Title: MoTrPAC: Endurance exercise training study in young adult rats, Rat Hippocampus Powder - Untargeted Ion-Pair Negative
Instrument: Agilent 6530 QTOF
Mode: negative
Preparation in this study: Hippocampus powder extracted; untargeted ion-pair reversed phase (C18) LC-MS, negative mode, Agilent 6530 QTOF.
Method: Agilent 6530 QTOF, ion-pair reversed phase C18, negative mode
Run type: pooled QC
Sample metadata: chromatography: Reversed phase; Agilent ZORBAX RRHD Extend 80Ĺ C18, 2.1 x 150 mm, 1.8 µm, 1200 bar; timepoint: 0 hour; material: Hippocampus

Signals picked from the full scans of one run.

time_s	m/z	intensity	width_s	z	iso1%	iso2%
75	714.106	2.6e3	6	-	-	-
76	499.052	2.2e4	5	1	11	18
76	631.140	2.0e4	5	1	19	17
76	249.022	1.9e4	6	1	7	10
76	756.155	1.7e4	5	-	-	-
76	749.082	1.5e4	4	1	25	30
76	624.066	1.4e4	4	1	17	22
76	874.097	1.3e4	4	1	23	43
76	881.168	1.3e4	4	1	34	30
76	1006.183	8.9e3	4	1	41	-
76	1131.198	8.7e3	4	1	37	45
76	999.111	7.6e3	4	1	31	55
76	1124.126	4.9e3	4	1	34	-
76	758.153	3.9e3	4	1	34	-
76	589.093	3.7e3	4	-	-	-
76	866.161	3.7e3	4	-	-	-
76	839.124	3.3e3	4	-	-	-
76	616.130	3.3e3	4	1	13	25
77	124.008	2.7e4	7	1	5	5
77	755.135	6.0e3	5	-	-	-
77	880.150	5.1e3	4	-	-	-
77	887.220	4.2e3	5	-	-	-
77	79.958	3.7e3	5	-	-	-
77	1012.237	3.6e3	4	-	-	-
77	661.105	3.5e3	5	-	-	-
77	1005.165	3.2e3	4	-	-	-
78	278.981	1.6e4	4	1	15	-
78	286.060	9.4e3	5	1	7	-
78	630.121	9.2e3	5	-	-	-
78	637.193	6.1e3	4	-	-	-
78	505.106	5.6e3	5	-	-	-
78	411.075	4.5e3	7	-	-	-
78	636.176	4.1e3	4	-	-	-
78	366.109	4.0e3	4	-	-	-
78	762.209	3.5e3	4	-	-	-
78	886.204	2.8e3	5	-	-	-
79	367.106	1.0e4	4	1	19	-
79	387.164	3.1e3	5	-	-	-
80	555.156	2.7e3	4	1	37	-
104	111.021	3.4e3	10	-	-	-
120	556.971	3.4e3	16	-	-	-
120	480.985	2.7e3	16	1	24	42
133	151.027	1.1e4	13	-	-	-
139	452.084	2.7e3	16	-	-	-
141	283.164	2.9e3	7	-	-	-
141	289.184	2.7e3	7	-	-	-
142	374.156	4.3e3	7	-	-	-
142	594.230	3.4e3	7	1	27	-
142	436.243	3.3e3	7	-	-	-
142	518.246	3.3e3	9	1	24	-
142	600.249	3.0e3	8	-	-	-
142	430.223	2.8e3	8	-	-	-
142	442.262	2.8e3	6	-	-	-
142	396.139	2.8e3	10	-	-	-
142	512.226	2.7e3	8	-	-	-
143	116.929	8.9e3	16	-	-	-
143	243.063	3.9e3	10	-	-	-
143	441.153	3.6e3	11	1	22	-
143	130.945	3.5e3	14	-	-	-
143	523.156	3.3e3	12	-	-	-
143	589.319	2.9e3	5	-	-	-
144	529.177	3.0e3	12	-	-	-
154	158.939	4.4e3	30	-	-	-
180	980.017	1.2e5	4	1	24	8
180	1037.932	4.2e4	4	1	30	12
180	1051.947	8.5e3	4	1	33	-
180	1079.941	6.6e3	4	1	35	-
180	982.998	3.6e3	5	-	-	-
205	158.939	4.5e3	35	-	-	-
218	116.929	4.7e3	6	-	-	-
221	183.971	2.7e3	7	-	-	-
222	146.046	6.9e3	12	-	-	-
222	245.971	4.7e3	9	1	20	-
231	116.929	4.2e3	18	-	-	-
281	116.929	5.1e3	11	-	-	-
282	158.939	7.1e3	58	1	14	-
293	547.121	3.4e3	11	1	23	-
309	425.081	2.8e3	10	-	-	-
353	102.976	5.3e3	13	-	-	-
356	632.205	2.8e3	5	1	29	-
359	194.946	4.6e3	6	-	-	-
359	242.034	2.8e3	4	-	-	-
360	292.924	3.6e3	5	-	-	-
362	134.895	2.6e4	11	-	-	-
362	136.892	9.1e3	10	-	-	-
362	135.895	3.8e3	8	-	-	-
368	955.972	1.5e4	22	1	22	36
383	1010.026	5.0e3	11	1	31	11
388	419.049	4.2e3	9	1	19	-
388	531.063	3.0e3	9	-	-	-
392	89.025	4.4e3	16	-	-	-
394	201.038	3.6e3	7	-	-	-
397	116.929	6.0e3	19	-	-	-
402	171.007	2.9e3	9	-	-	-
411	80.917	4.8e3	5	-	-	-
411	78.919	3.0e3	6	-	-	-
412	178.845	4.0e3	6	-	-	-
412	180.842	3.1e3	7	-	-	-
425	422.998	4.2e3	33	-	-	-
431	540.054	5.2e4	8	1	18	5
431	744.105	1.7e4	8	1	25	7
431	684.084	1.3e4	8	1	26	8
431	760.075	8.1e3	8	1	33	-
431	644.039	7.6e3	8	-	-	-
431	130.945	6.4e3	54	-	-	-
431	993.658	4.8e3	5	2	77	-
431	720.051	4.8e3	7	1	23	32
431	747.080	3.1e3	12	1	38	-
431	725.097	3.0e3	11	1	56	-
432	662.102	8.8e4	8	1	28	7
432	562.036	5.1e3	8	1	33	-
432	726.042	3.6e3	8	1	26	-
432	762.030	3.5e3	8	1	49	24
433	802.032	2.7e3	7	-	-	-
437	985.155	3.1e3	6	1	35	-
438	146.966	1.2e4	11	-	-	-
438	1007.135	2.7e3	7	1	43	-
442	480.986	2.8e3	38	-	-	-
443	980.017	8.4e4	5	1	22	5
443	982.992	2.7e4	4	1	20	5
443	1051.947	1.3e4	4	1	33	8
443	1037.932	7.2e3	4	1	34	-
443	955.973	6.9e3	4	1	17	39
461	505.001	4.8e3	18	1	23	-
464	587.003	3.7e3	18	-	-	-
473	647.064	1.4e4	7	1	21	-
473	669.047	5.0e3	7	1	33	-
473	993.081	2.9e3	6	1	40	-
479	671.076	3.4e3	7	1	32	-
481	695.087	3.2e3	6	1	37	-
482	710.097	4.0e3	7	1	24	-
504	61.989	3.4e3	44	-	-	-
512	565.166	1.0e4	6	1	28	-
512	800.078	8.9e3	9	1	28	9
512	428.059	8.4e3	10	1	25	-
512	445.981	6.7e3	6	1	29	-
512	1077.181	2.9e3	6	-	-	-
512	1163.104	2.8e3	8	1	56	21
512	707.136	2.7e3	7	-	-	-
513	693.119	1.7e5	6	1	27	6
513	1040.182	5.0e4	6	1	38	14
513	715.101	3.8e4	8	1	26	8
513	1062.163	3.6e4	7	1	44	14
513	346.056	3.4e4	8	1	17	-
513	1084.145	2.1e4	8	1	45	14
513	431.034	9.1e3	9	1	14	-
513	708.138	7.5e3	7	1	24	-
513	1169.123	6.1e3	9	1	36	17
513	510.062	5.3e3	9	1	17	-
513	1078.134	4.7e3	8	1	45	19
513	587.149	3.9e3	6	1	24	-
513	1055.202	3.5e3	6	1	42	-
514	737.083	4.5e3	9	1	29	-
514	450.041	2.8e3	12	1	22	-
514	526.028	2.7e3	9	1	23	-
516	146.966	7.7e3	14	-	-	-
516	885.056	3.3e3	10	-	-	-
517	532.044	2.9e3	12	-	-	-
542	711.071	4.2e3	8	1	31	20
543	611.145	3.2e5	8	1	25	13
543	958.206	4.1e3	8	1	44	24
543	980.188	3.8e3	12	1	46	26
544	633.127	5.7e4	9	1	28	14
544	655.109	1.5e4	10	1	28	16
544	677.091	2.9e3	10	1	34	-
545	649.093	3.9e3	9	1	34	16
546	773.198	1.5e4	7	1	33	19
546	795.179	4.3e3	8	1	35	21
547	554.124	7.0e3	6	1	23	13
548	740.085	3.2e3	13	1	29	-
554	629.135	8.6e3	7	1	22	11
559	613.140	9.9e3	8	1	30	-
561	672.007	5.2e3	8	1	18	-
561	604.069	4.7e3	6	1	17	-
561	669.032	3.0e3	8	1	16	-
562	565.048	1.1e5	8	1	16	5
562	587.030	1.9e4	8	1	19	7
562	1153.083	8.7e3	6	1	29	13
562	1131.102	6.5e3	6	1	37	20
562	1175.068	5.9e3	6	1	38	18
562	1197.047	3.2e3	7	1	41	-
563	1194.109	2.5e4	6	1	37	13
564	606.075	3.0e5	7	1	20	5
564	628.056	4.9e4	8	1	20	8
564	1172.127	1.8e4	6	1	38	15
564	691.051	4.1e3	8	-	-	-
564	710.058	4.1e3	8	1	27	9
564	798.013	3.4e3	11	-	-	-
565	713.033	9.4e3	10	1	24	-
572	588.074	3.4e3	7	-	-	-
578	665.027	3.8e3	9	1	31	-
579	558.065	5.2e4	7	1	19	5
579	580.047	8.6e3	7	1	18	-
579	643.043	7.4e3	7	1	23	10
579	1139.117	6.5e3	6	1	38	16
579	1161.098	4.9e3	7	1	51	20
579	1117.136	3.5e3	6	1	31	24
585	61.989	5.3e3	5	-	-	-
588	742.068	5.8e3	8	1	29	8
588	96.961	3.0e3	7	-	-	-
